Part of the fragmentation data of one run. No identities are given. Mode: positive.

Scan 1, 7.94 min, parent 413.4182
- 95.085[5]
- 105.074[4]
- 117.066[3]
- 119.089[7]
- 124.125[3]
- 133.102[5]
- 135.080[4]
- 137.091[3]
- 349.181[4]
- 349.207[3]
- 378.403[3]
- 395.369[9]
- 396.364[7]
- 396.417[5]
- 399.327[5]
- 411.189[3]
- 411.362[100]

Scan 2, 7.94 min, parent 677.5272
- 107.082[6]
- 149.058[6]
- 175.131[6]
- 276.156[6]
- 327.226[6]
- 337.104[42]
- 339.114[6]
- 345.236[6]
- 365.134[100]
- 366.134[27]
- 367.119[7]
- 533.343[6]
- 663.448[6]
- 674.457[8]
- 674.558[7]
- 675.444[7]
- 675.481[15]
- 675.573[9]

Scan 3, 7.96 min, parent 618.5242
- 161.097[33]
- 347.221[42]
- 425.379[36]
- 486.924[33]
- 597.478[68]
- 598.483[77]
- 614.515[47]
- 615.511[99]
- 616.549[100]

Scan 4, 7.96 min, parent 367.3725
- 107.086[5]
- 109.101[5]
- 115.054[5]
- 117.068[6]
- 121.103[5]
- 131.084[6]
- 133.101[16]
- 145.101[16]
- 157.105[6]
- 159.116[18]
- 173.131[9]
- 175.145[5]
- 205.199[5]
- 213.165[6]
- 219.208[6]
- 227.178[5]
- 247.239[6]
- 365.136[100]

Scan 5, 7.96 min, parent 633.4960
- 133.065[37]
- 133.966[44]
- 145.103[40]
- 151.980[40]
- 157.099[44]
- 195.141[37]
- 202.189[39]
- 205.106[44]
- 215.153[52]
- 219.214[37]
- 263.239[40]
- 363.291[39]
- 554.464[42]
- 589.394[47]
- 597.436[45]
- 615.471[55]
- 630.443[40]
- 631.462[100]

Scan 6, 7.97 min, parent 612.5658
- 133.086[11]
- 177.112[11]
- 221.138[10]
- 269.283[4]
- 313.311[8]
- 327.203[5]
- 353.215[4]
- 357.335[7]
- 371.227[12]
- 372.232[4]
- 595.477[100]
- 596.481[33]
- 597.483[9]

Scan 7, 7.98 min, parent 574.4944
- 261.106[37]
- 337.100[36]
- 554.465[100]
- 571.487[52]

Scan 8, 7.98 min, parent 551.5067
- 97.103[13]
- 111.119[13]
- 117.093[14]
- 133.085[80]
- 134.089[12]
- 177.113[44]
- 178.118[13]
- 221.137[17]
- 239.145[17]
- 265.164[16]
- 269.283[11]
- 313.311[43]
- 314.307[13]
- 327.200[100]
- 357.336[38]
- 419.369[13]
- 463.393[16]
- 507.425[14]

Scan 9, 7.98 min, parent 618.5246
- 120.090[57]
- 125.092[57]
- 142.135[60]
- 159.119[57]
- 177.116[60]
- 178.122[57]
- 221.085[60]
- 226.256[62]
- 265.217[65]
- 277.191[57]
- 295.229[60]
- 337.101[100]
- 359.345[60]
- 365.130[87]
- 471.347[62]
- 542.399[57]
- 551.453[83]
- 616.557[60]

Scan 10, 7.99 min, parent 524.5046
- 133.086[12]
- 177.112[7]
- 221.138[4]
- 283.175[22]
- 313.310[8]
- 357.335[4]
- 507.426[100]
- 508.429[29]
- 509.432[6]

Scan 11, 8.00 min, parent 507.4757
- 111.117[12]
- 117.092[22]
- 133.086[100]
- 134.090[11]
- 141.165[12]
- 155.180[11]
- 177.111[46]
- 195.125[12]
- 225.257[26]
- 283.176[99]
- 313.308[40]
- 357.332[14]
- 358.334[14]
- 406.366[11]
- 427.338[70]
- 428.346[41]
- 463.400[22]
- 505.352[12]

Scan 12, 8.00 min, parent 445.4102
- 107.087[18]
- 135.119[17]
- 143.087[20]
- 145.099[18]
- 177.097[18]
- 197.099[19]
- 233.153[16]
- 269.190[27]
- 273.180[16]
- 287.197[55]
- 400.377[17]
- 413.343[24]
- 414.349[21]
- 427.357[100]
- 428.358[32]
- 429.358[23]
- 442.355[27]
- 443.315[21]

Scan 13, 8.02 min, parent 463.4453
- 97.104[7]
- 118.079[6]
- 133.085[80]
- 134.088[12]
- 141.162[13]
- 151.096[18]
- 155.178[11]
- 169.191[6]
- 177.111[33]
- 195.126[12]
- 221.137[21]
- 225.257[13]
- 226.262[7]
- 239.149[100]
- 240.151[17]
- 313.311[20]
- 376.339[7]
- 419.377[12]

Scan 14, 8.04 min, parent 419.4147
- 89.059[5]
- 97.112[5]
- 107.070[7]
- 111.117[8]
- 127.145[8]
- 133.086[91]
- 134.093[7]
- 135.087[8]
- 141.164[5]
- 151.099[21]
- 155.176[7]
- 177.111[47]
- 183.208[6]
- 195.123[100]
- 196.126[14]
- 271.697[5]
- 313.307[22]
- 331.320[8]

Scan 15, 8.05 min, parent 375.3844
- 97.101[4]
- 107.071[8]
- 111.117[4]
- 116.978[4]
- 125.132[4]
- 127.149[7]
- 133.085[37]
- 133.984[4]
- 150.948[4]
- 151.096[100]
- 152.100[12]
- 169.193[6]
- 225.261[11]
- 238.174[4]
- 269.288[4]
- 287.248[4]
- 313.307[9]
- 373.235[4]

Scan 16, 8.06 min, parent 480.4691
- 111.113[4]
- 133.086[17]
- 134.089[5]
- 155.184[4]
- 175.131[4]
- 177.112[10]
- 209.112[4]
- 221.142[6]
- 225.264[5]
- 231.197[11]
- 239.147[32]
- 240.155[10]
- 262.195[4]
- 313.313[11]
- 415.367[5]
- 463.399[100]
- 464.402[32]
- 465.404[17]

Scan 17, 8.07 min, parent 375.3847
- 87.044[4]
- 107.072[15]
- 108.068[5]
- 111.113[4]
- 113.132[5]
- 127.142[4]
- 133.087[18]
- 141.161[9]
- 151.096[100]
- 152.102[16]
- 155.181[7]
- 169.195[4]
- 177.089[4]
- 225.255[5]
- 237.154[5]
- 269.267[5]
- 313.311[5]
- 319.955[5]

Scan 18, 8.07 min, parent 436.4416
- 133.084[11]
- 151.094[3]
- 169.194[5]
- 177.113[6]
- 195.122[40]
- 196.124[6]
- 313.303[7]
- 375.348[4]
- 419.373[100]
- 420.376[29]
- 421.380[7]
- 433.322[3]

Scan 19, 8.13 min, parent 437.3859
- 107.084[100]
- 109.096[52]
- 113.130[52]
- 119.049[64]
- 133.103[57]
- 135.091[52]
- 151.099[62]
- 161.094[64]
- 163.109[57]
- 173.133[93]
- 189.169[69]
- 195.121[55]
- 223.105[55]
- 324.731[59]
- 391.344[86]
- 419.367[69]
- 435.277[67]
- 435.329[57]

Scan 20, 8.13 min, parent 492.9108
- 115.113[57]
- 133.083[33]
- 159.139[27]
- 173.153[44]
- 212.180[23]
- 214.155[35]
- 298.733[23]
- 299.242[23]
- 301.718[31]
- 450.394[29]
- 481.869[79]
- 482.366[96]
- 482.877[28]
- 484.345[100]
- 484.848[70]
- 485.347[32]
- 490.383[44]
- 491.371[30]

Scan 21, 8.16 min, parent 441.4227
- 105.069[85]
- 114.107[52]
- 124.087[54]
- 131.084[100]
- 135.096[52]
- 147.117[52]
- 159.117[48]
- 174.139[50]
- 185.140[48]
- 186.129[58]
- 191.140[75]
- 216.187[85]
- 223.171[54]
- 231.211[77]
- 268.273[52]
- 336.207[52]
- 403.878[52]
- 422.358[52]

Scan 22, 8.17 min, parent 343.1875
- 105.033[46]
- 106.036[7]
- 133.084[6]
- 158.969[6]
- 163.075[100]
- 164.078[11]
- 181.115[6]
- 212.067[6]
- 218.200[6]
- 227.064[9]
- 293.292[7]
- 307.302[5]
- 309.210[11]
- 324.336[13]
- 325.212[7]
- 331.054[6]
- 340.390[6]
- 341.397[11]

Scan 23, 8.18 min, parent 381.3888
- 131.084[48]
- 133.101[70]
- 145.102[100]
- 147.116[44]
- 151.148[24]
- 159.117[58]
- 161.133[23]
- 173.134[38]
- 203.178[24]
- 219.211[24]
- 227.178[27]
- 228.178[26]
- 233.222[37]
- 241.195[41]
- 255.209[25]
- 275.273[34]
- 301.289[34]
- 379.319[28]

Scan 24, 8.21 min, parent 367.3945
- 243.097[5]
- 243.212[3]
- 275.185[3]
- 365.136[100]

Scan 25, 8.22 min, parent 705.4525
- 149.065[14]
- 207.130[14]
- 225.111[25]
- 239.082[25]
- 243.117[19]
- 270.257[15]
- 337.105[18]
- 365.135[100]
- 366.137[49]
- 401.289[15]
- 405.297[16]
- 541.406[15]
- 585.435[99]
- 586.432[77]
- 605.454[25]
- 626.527[18]
- 703.508[20]
- 703.582[23]

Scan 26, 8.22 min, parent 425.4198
- 95.086[17]
- 105.070[17]
- 107.086[22]
- 131.084[28]
- 133.101[33]
- 177.162[18]
- 189.165[21]
- 191.176[47]
- 205.194[61]
- 215.179[23]
- 217.197[46]
- 221.187[18]
- 233.187[33]
- 245.227[22]
- 247.211[17]
- 361.211[21]
- 407.370[100]
- 423.324[33]

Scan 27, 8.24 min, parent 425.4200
- 107.086[39]
- 109.102[54]
- 177.165[39]
- 191.179[36]
- 205.195[41]
- 207.173[50]
- 215.180[40]
- 217.194[57]
- 231.206[51]
- 233.185[37]
- 245.227[60]
- 259.238[44]
- 271.248[37]
- 285.263[39]
- 341.195[63]
- 407.364[84]
- 408.366[38]
- 423.325[100]

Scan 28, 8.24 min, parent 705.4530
- 105.035[19]
- 195.061[32]
- 225.171[14]
- 283.259[20]
- 337.102[13]
- 365.138[31]
- 366.137[25]
- 585.430[100]
- 586.432[90]
- 587.447[16]
- 603.435[15]
- 605.455[16]
- 640.471[21]
- 671.471[18]
- 701.487[16]
- 702.619[18]
- 703.447[24]
- 703.487[19]

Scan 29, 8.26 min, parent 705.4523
- 129.991[12]
- 199.107[17]
- 213.119[11]
- 219.096[11]
- 229.145[12]
- 239.081[15]
- 283.105[11]
- 311.290[13]
- 341.246[16]
- 365.136[100]
- 366.136[45]
- 502.343[12]
- 541.412[18]
- 585.433[50]
- 586.433[20]
- 604.454[15]
- 605.445[13]
- 671.445[14]

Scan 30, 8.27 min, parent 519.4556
- 117.088[20]
- 129.086[16]
- 173.152[36]
- 233.170[21]
- 241.203[17]
- 295.227[21]
- 298.751[28]
- 299.235[24]
- 301.215[27]
- 311.297[24]
- 510.890[83]
- 511.390[100]
- 511.896[19]
- 512.383[31]
- 513.371[35]
- 513.879[28]
- 514.364[17]
- 517.386[20]

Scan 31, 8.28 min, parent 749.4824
- 115.112[45]
- 173.152[100]
- 214.149[55]
- 231.194[30]
- 243.173[42]
- 269.720[84]
- 270.223[30]
- 272.194[40]
- 298.743[83]
- 405.315[30]
- 414.852[30]
- 482.354[29]
- 629.463[70]
- 630.460[38]
- 649.467[29]
- 743.572[49]
- 747.521[30]
- 747.666[30]

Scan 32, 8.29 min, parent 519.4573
- 115.111[28]
- 117.090[22]
- 173.154[35]
- 175.134[24]
- 214.153[22]
- 269.714[29]
- 298.739[28]
- 365.135[12]
- 369.262[12]
- 429.295[16]
- 510.892[100]
- 511.393[74]
- 511.893[39]
- 512.403[17]
- 513.366[49]
- 513.868[57]
- 517.315[15]
- 517.353[17]

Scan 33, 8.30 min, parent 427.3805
- 95.086[17]
- 107.087[27]
- 109.102[20]
- 125.059[24]
- 135.116[21]
- 143.068[18]
- 177.167[18]
- 189.160[19]
- 205.195[43]
- 207.172[16]
- 219.208[21]
- 229.199[20]
- 231.211[15]
- 245.226[22]
- 267.267[17]
- 329.279[25]
- 407.367[33]
- 425.378[100]

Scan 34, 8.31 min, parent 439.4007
- 93.069[34]
- 105.072[34]
- 107.090[32]
- 121.066[32]
- 121.099[46]
- 123.116[51]
- 124.122[34]
- 131.085[67]
- 137.095[38]
- 147.115[34]
- 149.096[100]
- 163.076[36]
- 163.111[36]
- 175.145[40]
- 201.167[36]
- 217.195[39]
- 269.232[36]
- 421.351[41]

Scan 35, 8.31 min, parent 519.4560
- 115.111[15]
- 117.090[15]
- 173.154[43]
- 175.133[18]
- 214.157[29]
- 231.198[20]
- 243.176[20]
- 269.717[20]
- 272.198[19]
- 289.235[21]
- 298.742[25]
- 319.258[15]
- 327.755[15]
- 510.893[100]
- 511.390[62]
- 511.892[25]
- 513.368[55]
- 513.869[33]

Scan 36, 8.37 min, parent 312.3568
- 125.100[30]
- 139.116[35]
- 149.057[100]
- 167.146[26]
- 231.172[31]
- 233.193[33]
- 289.866[27]
- 293.217[28]

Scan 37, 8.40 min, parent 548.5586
- 96.088[26]
- 99.040[24]
- 105.069[58]
- 109.067[26]
- 173.110[29]
- 188.104[32]
- 195.138[33]
- 262.230[28]
- 270.274[27]
- 277.217[24]
- 282.276[48]
- 296.231[30]
- 300.290[100]
- 337.100[43]
- 337.305[28]
- 385.253[26]
- 450.188[24]
- 528.004[31]

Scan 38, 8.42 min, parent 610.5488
- 119.085[66]
- 141.114[98]
- 161.137[56]
- 177.113[90]
- 221.126[56]
- 239.896[59]
- 253.255[56]
- 265.159[61]
- 267.160[56]
- 311.256[59]
- 311.294[56]
- 313.298[73]
- 369.207[100]
- 541.705[63]
- 547.389[61]
- 575.482[59]
- 594.468[63]
- 596.518[73]

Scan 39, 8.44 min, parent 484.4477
- 99.044[5]
- 105.069[13]
- 113.060[6]
- 117.067[9]
- 121.073[5]
- 131.084[6]
- 133.100[7]
- 135.082[5]
- 147.113[8]
- 148.117[5]
- 175.110[11]
- 193.122[55]
- 194.131[7]
- 211.133[100]
- 212.140[15]
- 213.137[9]
- 228.171[6]
- 359.210[6]

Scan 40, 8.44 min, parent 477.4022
- 95.087[76]
- 97.097[73]
- 111.013[73]
- 119.086[64]
- 137.058[70]
- 155.109[70]
- 179.172[70]
- 192.112[64]
- 203.174[73]
- 232.892[67]
- 253.210[64]
- 269.257[73]
- 284.203[76]
- 293.244[70]
- 421.356[67]
- 433.384[73]
- 443.401[64]
- 475.371[100]

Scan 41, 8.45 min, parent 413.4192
- 105.070[8]
- 107.086[11]
- 131.083[9]
- 143.085[10]
- 145.099[8]
- 149.132[10]
- 151.114[8]
- 159.117[13]
- 161.135[14]
- 173.131[16]
- 187.145[15]
- 199.144[9]
- 213.162[13]
- 301.143[10]
- 353.324[9]
- 395.367[100]
- 396.369[38]
- 411.360[27]

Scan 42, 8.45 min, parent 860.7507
- 123.081[45]
- 125.094[47]
- 149.102[45]
- 161.122[47]
- 175.110[89]
- 183.103[47]
- 189.109[45]
- 197.143[47]
- 237.215[47]
- 289.247[47]
- 323.114[51]
- 370.221[53]
- 460.660[51]
- 467.363[47]
- 469.294[100]
- 489.349[70]
- 517.704[51]
- 523.184[68]

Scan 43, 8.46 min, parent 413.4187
- 119.086[11]
- 123.119[12]
- 131.085[11]
- 133.100[9]
- 147.117[16]
- 159.117[25]
- 161.132[15]
- 165.128[14]
- 171.119[14]
- 173.132[14]
- 191.144[15]
- 201.160[22]
- 255.208[10]
- 301.137[26]
- 395.366[100]
- 396.370[21]
- 397.372[13]
- 411.362[44]

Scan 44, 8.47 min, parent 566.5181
- 121.099[26]
- 168.186[30]
- 211.131[37]
- 225.112[26]
- 239.170[28]
- 251.161[26]
- 277.128[30]
- 313.308[43]
- 323.289[26]
- 325.187[43]
- 325.230[28]
- 354.301[29]
- 357.344[43]
- 418.306[32]
- 470.312[30]
- 549.425[100]
- 563.425[44]
- 564.534[26]

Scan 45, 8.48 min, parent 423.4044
- 105.070[19]
- 107.085[14]
- 121.102[18]
- 133.101[29]
- 159.116[18]
- 161.132[15]
- 187.149[13]
- 205.191[16]
- 217.195[22]
- 219.175[43]
- 245.227[12]
- 257.187[14]
- 259.203[19]
- 327.268[100]
- 328.271[14]
- 339.266[28]
- 340.268[17]
- 421.346[13]

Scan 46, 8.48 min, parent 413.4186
- 105.071[24]
- 109.102[19]
- 129.068[12]
- 131.083[12]
- 133.105[13]
- 143.084[15]
- 145.099[20]
- 151.150[12]
- 159.118[21]
- 161.131[23]
- 213.162[17]
- 233.221[20]
- 283.238[15]
- 287.273[13]
- 353.317[17]
- 395.367[100]
- 396.370[32]
- 411.359[23]

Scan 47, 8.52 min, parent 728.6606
- 133.081[23]
- 151.070[18]
- 177.111[29]
- 184.894[18]
- 228.126[19]
- 249.107[25]
- 257.161[19]
- 261.146[21]
- 287.171[20]
- 337.106[21]
- 341.350[26]
- 417.082[20]
- 459.301[20]
- 483.372[22]
- 695.465[26]
- 711.559[100]
- 712.569[66]
- 725.569[32]

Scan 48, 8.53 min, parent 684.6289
- 133.087[15]
- 141.167[14]
- 171.141[10]
- 261.111[17]
- 295.219[12]
- 309.192[13]
- 323.242[10]
- 341.342[10]
- 415.260[10]
- 623.507[11]
- 651.512[10]
- 665.492[13]
- 667.542[100]
- 668.539[35]
- 669.533[12]
- 681.453[11]
- 681.583[13]
- 682.560[11]

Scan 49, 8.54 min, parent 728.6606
- 97.101[36]
- 133.089[30]
- 173.148[25]
- 227.125[39]
- 229.136[26]
- 265.172[27]
- 271.202[25]
- 281.198[24]
- 337.100[79]
- 427.337[25]
- 443.212[28]
- 459.289[40]
- 522.379[36]
- 553.864[31]
- 646.553[26]
- 711.569[100]
- 712.559[33]
- 725.549[26]

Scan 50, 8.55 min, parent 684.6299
- 133.087[15]
- 174.129[8]
- 177.114[14]
- 221.143[10]
- 297.308[10]
- 323.242[10]
- 338.105[9]
- 341.341[11]
- 365.130[8]
- 385.367[13]
- 403.278[8]
- 415.249[18]
- 416.270[8]
- 623.502[10]
- 649.510[8]
- 667.535[100]
- 668.542[38]
- 669.539[17]

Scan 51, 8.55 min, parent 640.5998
- 95.083[29]
- 161.117[20]
- 177.112[22]
- 265.163[26]
- 269.169[18]
- 277.212[18]
- 293.207[22]
- 300.730[18]
- 309.193[23]
- 341.338[31]
- 342.346[24]
- 349.236[18]
- 356.779[20]
- 371.221[55]
- 385.369[26]
- 386.370[18]
- 623.511[100]
- 624.507[41]

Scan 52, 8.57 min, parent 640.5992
- 133.088[20]
- 155.181[10]
- 177.112[25]
- 221.138[12]
- 239.151[8]
- 265.165[12]
- 279.197[9]
- 341.338[22]
- 342.341[10]
- 371.229[41]
- 372.227[8]
- 385.367[16]
- 411.364[9]
- 623.508[100]
- 624.510[61]
- 625.513[25]
- 626.517[10]
- 637.541[8]

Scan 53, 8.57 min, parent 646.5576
- 101.065[14]
- 207.135[14]
- 213.148[26]
- 227.124[17]
- 231.111[14]
- 243.171[15]
- 256.244[14]
- 279.197[15]
- 298.699[14]
- 299.109[16]
- 311.339[14]
- 323.189[15]
- 326.198[14]
- 328.742[15]
- 337.103[100]
- 423.365[15]
- 580.527[15]
- 644.608[17]

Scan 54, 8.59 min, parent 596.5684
- 133.086[12]
- 141.110[4]
- 177.111[16]
- 221.140[7]
- 253.288[5]
- 283.175[6]
- 297.327[4]
- 298.315[4]
- 327.201[19]
- 328.204[7]
- 341.338[13]
- 385.369[7]
- 491.435[5]
- 535.451[4]
- 536.456[4]
- 579.483[100]
- 580.485[39]
- 581.494[11]

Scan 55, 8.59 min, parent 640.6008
- 109.102[29]
- 117.094[29]
- 129.070[27]
- 133.081[39]
- 133.100[36]
- 153.090[31]
- 177.113[35]
- 342.349[30]
- 423.357[39]
- 424.367[39]
- 437.390[30]
- 573.521[31]
- 623.505[100]
- 624.516[61]
- 625.460[28]
- 625.506[30]
- 637.461[35]
- 637.528[35]

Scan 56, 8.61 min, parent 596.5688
- 114.105[5]
- 127.079[5]
- 133.086[10]
- 151.111[5]
- 177.112[18]
- 183.098[5]
- 221.135[11]
- 239.145[8]
- 247.209[6]
- 297.320[8]
- 313.261[5]
- 327.203[20]
- 341.338[17]
- 385.370[8]
- 386.371[6]
- 579.483[100]
- 580.484[34]
- 581.491[9]

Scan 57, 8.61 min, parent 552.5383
- 133.086[11]
- 177.111[12]
- 221.139[6]
- 265.164[4]
- 283.176[22]
- 284.172[6]
- 285.169[5]
- 291.211[4]
- 297.320[4]
- 341.339[13]
- 342.347[4]
- 385.367[4]
- 447.415[4]
- 533.520[4]
- 535.457[100]
- 536.460[46]
- 537.464[7]
- 538.471[5]

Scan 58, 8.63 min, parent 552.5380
- 133.087[10]
- 137.095[8]
- 177.112[6]
- 195.124[7]
- 221.139[7]
- 253.285[10]
- 283.176[24]
- 297.316[6]
- 341.334[7]
- 385.367[8]
- 491.422[8]
- 492.419[6]
- 502.459[6]
- 535.457[100]
- 535.544[6]
- 536.459[31]
- 537.461[13]
- 550.622[6]

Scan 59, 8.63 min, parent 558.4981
- 147.079[49]
- 185.078[33]
- 209.121[40]
- 227.137[40]
- 235.137[35]
- 237.215[35]
- 252.265[33]
- 255.231[35]
- 259.158[33]
- 270.973[37]
- 301.217[38]
- 323.232[38]
- 346.419[33]
- 516.809[37]
- 539.375[41]
- 555.414[54]
- 556.451[100]
- 556.676[33]

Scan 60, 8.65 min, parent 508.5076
- 133.085[13]
- 177.111[10]
- 221.134[4]
- 239.150[32]
- 240.154[5]
- 253.282[4]
- 341.344[8]
- 342.348[7]
- 403.393[4]
- 447.407[4]
- 466.864[3]
- 491.431[100]
- 492.433[40]
- 493.444[10]

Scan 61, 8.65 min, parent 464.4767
- 101.978[3]
- 110.110[4]
- 130.080[3]
- 133.085[8]
- 139.147[5]
- 151.098[6]
- 158.120[4]
- 177.112[6]
- 182.208[4]
- 195.122[31]
- 196.125[5]
- 197.229[7]
- 341.351[5]
- 390.080[4]
- 446.370[4]
- 447.404[100]
- 448.408[51]
- 449.412[6]

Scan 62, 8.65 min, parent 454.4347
- 98.061[5]
- 107.087[9]
- 112.050[5]
- 124.067[5]
- 131.082[6]
- 135.066[5]
- 141.124[6]
- 152.105[6]
- 155.109[16]
- 162.098[6]
- 179.107[8]
- 192.135[6]
- 196.130[8]
- 198.144[6]
- 407.350[6]
- 415.359[8]
- 436.378[100]
- 437.379[38]

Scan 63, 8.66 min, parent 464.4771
- 107.072[3]
- 133.085[16]
- 151.096[3]
- 169.194[4]
- 177.111[6]
- 195.122[34]
- 196.127[3]
- 313.305[5]
- 341.343[5]
- 447.404[100]
- 448.407[25]
- 449.412[5]

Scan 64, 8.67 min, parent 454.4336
- 119.084[9]
- 135.080[11]
- 137.095[11]
- 141.114[8]
- 145.070[13]
- 161.096[13]
- 179.105[24]
- 180.111[15]
- 196.130[7]
- 245.939[7]
- 393.414[8]
- 407.330[11]
- 407.358[8]
- 415.360[12]
- 421.416[8]
- 436.378[100]
- 437.375[20]
- 438.381[11]

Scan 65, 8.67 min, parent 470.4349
- 109.065[93]
- 134.106[74]
- 145.104[74]
- 149.097[89]
- 185.138[85]
- 191.190[85]
- 197.160[78]
- 207.101[70]
- 230.997[74]
- 250.044[85]
- 262.111[74]
- 263.239[100]
- 267.294[85]
- 277.142[78]
- 281.238[89]
- 337.106[81]
- 431.384[100]
- 468.376[78]

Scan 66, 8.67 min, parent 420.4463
- 95.087[5]
- 107.069[7]
- 121.104[4]
- 133.086[11]
- 137.098[5]
- 151.096[70]
- 152.099[8]
- 153.103[4]
- 175.154[5]
- 183.211[7]
- 196.031[5]
- 203.189[4]
- 337.103[6]
- 341.337[5]
- 377.322[5]
- 403.379[100]
- 404.383[20]
- 405.384[8]

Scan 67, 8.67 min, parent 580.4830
- 115.109[20]
- 117.092[17]
- 173.154[19]
- 231.193[15]
- 233.174[14]
- 243.176[14]
- 298.742[13]
- 301.216[9]
- 328.258[11]
- 568.931[68]
- 569.432[31]
- 569.934[23]
- 571.411[39]
- 571.920[17]
- 577.448[53]
- 577.947[100]
- 578.449[46]
- 578.943[18]

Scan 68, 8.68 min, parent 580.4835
- 115.112[13]
- 117.091[12]
- 173.154[24]
- 175.134[10]
- 214.157[10]
- 231.198[12]
- 233.173[15]
- 272.196[12]
- 298.740[11]
- 568.933[45]
- 569.432[38]
- 569.936[18]
- 570.447[12]
- 571.408[28]
- 571.912[25]
- 577.446[61]
- 577.947[100]
- 578.447[62]

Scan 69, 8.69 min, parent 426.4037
- 120.088[77]
- 126.978[73]
- 141.108[73]
- 173.095[92]
- 201.147[100]
- 201.170[85]
- 211.196[73]
- 229.199[85]
- 231.112[100]
- 241.194[77]
- 251.196[81]
- 259.171[73]
- 269.181[65]
- 275.331[88]
- 287.265[73]
- 335.384[73]
- 407.339[100]
- 407.375[69]

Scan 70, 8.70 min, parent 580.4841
- 115.111[17]
- 173.153[45]
- 231.194[11]
- 233.170[10]
- 269.719[22]
- 272.197[14]
- 301.220[10]
- 356.782[9]
- 568.936[52]
- 569.436[56]
- 569.933[42]
- 570.438[11]
- 571.411[31]
- 571.916[20]
- 577.446[85]
- 577.948[100]
- 578.449[45]
- 578.952[14]

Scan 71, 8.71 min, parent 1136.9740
- 115.115[50]
- 142.073[88]
- 173.159[100]
- 175.126[85]
- 186.056[92]
- 194.936[85]
- 377.275[92]
- 433.326[81]
- 447.336[85]
- 748.551[73]
- 796.038[92]
- 798.514[73]
- 968.583[73]
- 1119.840[73]

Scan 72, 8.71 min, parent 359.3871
- 105.033[46]
- 106.036[3]
- 119.049[4]
- 145.108[3]
- 153.088[3]
- 162.937[4]
- 163.076[100]
- 164.078[13]
- 295.055[3]
- 297.316[3]

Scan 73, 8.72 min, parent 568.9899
- 115.112[16]
- 117.092[14]
- 173.154[100]
- 175.133[12]
- 214.152[23]
- 231.195[44]
- 232.197[13]
- 233.175[30]
- 241.199[15]
- 269.719[29]
- 272.197[19]
- 289.237[15]
- 298.737[34]
- 328.256[14]
- 347.278[19]
- 359.257[13]
- 405.309[16]
- 552.494[21]

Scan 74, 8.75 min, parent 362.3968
- 105.034[39]
- 106.035[7]
- 117.090[4]
- 123.940[4]
- 163.075[100]
- 164.078[31]
- 204.057[4]
- 234.162[3]
- 243.098[7]
- 345.343[6]

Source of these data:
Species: Homo sapiens
Mass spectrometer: maXis
Study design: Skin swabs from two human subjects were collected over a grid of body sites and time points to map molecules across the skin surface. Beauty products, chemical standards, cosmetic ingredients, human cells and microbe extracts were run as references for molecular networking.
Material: skin swab
Data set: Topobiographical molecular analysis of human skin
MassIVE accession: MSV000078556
